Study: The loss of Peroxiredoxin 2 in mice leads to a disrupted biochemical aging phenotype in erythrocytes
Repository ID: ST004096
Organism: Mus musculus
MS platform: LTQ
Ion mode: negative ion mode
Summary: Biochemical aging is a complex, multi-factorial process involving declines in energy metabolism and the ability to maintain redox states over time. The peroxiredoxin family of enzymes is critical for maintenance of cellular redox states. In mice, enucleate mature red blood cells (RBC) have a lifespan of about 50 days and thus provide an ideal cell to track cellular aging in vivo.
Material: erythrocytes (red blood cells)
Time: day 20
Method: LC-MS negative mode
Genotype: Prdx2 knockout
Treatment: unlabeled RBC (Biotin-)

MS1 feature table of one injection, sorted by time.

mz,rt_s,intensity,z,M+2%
691.9,327,1.1e4,-,-
645.6,327,1.1e4,-,-
506.2,327,1.0e4,-,-
510.4,327,9.7e3,-,-
442.3,327,9.2e3,-,-
194.3,327,8.8e3,-,-
390.3,327,8.8e3,-,-
876.9,327,7.6e3,-,-
443.4,327,7.2e3,-,-
892.3,327,7.0e3,-,-
919.3,327,5.6e3,-,-
687.0,327,5.5e3,-,-
617.6,327,4.6e3,-,-
380.4,328,1.6e4,-,-
420.4,328,1.5e4,-,-
708.5,328,1.1e4,-,-
566.6,328,8.9e3,-,-
385.1,328,8.8e3,-,-
663.3,328,8.0e3,-,-
720.5,328,6.8e3,-,-
861.5,328,6.6e3,-,-
568.4,328,6.3e3,-,-
671.8,328,3.9e3,-,-
356.7,328,1.4e4,-,-
483.4,328,1.3e4,-,-
119.1,328,1.2e4,-,-
661.8,328,1.1e4,-,-
505.3,328,9.6e3,-,-
556.5,328,7.1e3,-,-
618.6,328,6.3e3,-,-
226.2,328,5.3e3,-,-
770.3,328,4.3e3,-,-
161.2,328,1.6e4,-,-
413.0,328,1.5e4,-,-
407.5,328,1.4e4,-,-
230.2,328,1.3e4,-,-
543.1,328,1.3e4,-,-
398.3,328,1.1e4,-,-
455.5,328,1.1e4,-,-
484.3,328,1.0e4,-,-
274.8,328,1.0e4,-,-
182.2,328,9.1e3,-,-
668.4,328,7.0e3,-,-
188.3,328,6.6e3,-,-
462.5,328,6.2e3,-,-
688.7,328,6.1e3,-,-
702.4,328,6.0e3,-,-
730.4,328,4.6e3,-,-
529.2,328,3.4e3,-,-
572.4,329,1.6e4,-,-
147.2,329,1.4e4,-,-
764.6,329,1.4e4,-,-
454.5,329,1.3e4,-,-
810.5,329,1.3e4,1,-
602.2,329,1.2e4,-,-
368.4,329,1.1e4,-,-
111.2,329,1.1e4,-,-
847.4,329,1.0e4,-,-
116.1,329,9.0e3,-,-
220.2,329,7.9e3,-,-
827.7,329,6.9e3,-,-
870.5,329,6.4e3,-,-
763.8,329,6.0e3,-,-
803.6,329,5.8e3,-,-
355.5,329,1.5e4,-,-
416.5,329,1.3e4,-,-
153.1,329,1.2e4,-,-
525.2,329,1.1e4,-,-
202.6,329,1.0e4,-,-
195.2,329,9.2e3,-,-
349.6,329,7.8e3,-,-
775.5,329,7.7e3,-,-
596.5,329,7.3e3,-,-
192.4,329,7.2e3,-,-
237.2,329,6.7e3,-,-
538.9,329,6.5e3,-,-
905.4,329,6.3e3,1,-
856.6,329,6.2e3,-,-
748.6,329,5.1e3,-,-
698.6,329,3.9e3,-,-
219.2,330,1.4e4,-,-
424.3,330,1.3e4,-,-
385.3,330,1.2e4,-,-
386.6,330,1.1e4,-,-
467.3,330,9.1e3,-,-
693.7,330,8.7e3,1,-
371.3,330,8.7e3,-,-
723.5,330,8.0e3,-,-
690.3,330,7.8e3,-,-
388.5,330,6.3e3,-,-
142.2,330,6.2e3,-,-
619.1,330,4.3e3,-,-
549.5,330,4.0e3,-,-
310.3,330,1.2e4,-,-
584.1,330,1.2e4,-,-
438.4,330,9.0e3,-,-
585.2,330,7.7e3,-,-
903.7,330,6.8e3,-,-
918.3,330,6.7e3,-,-
780.4,330,5.5e3,-,-
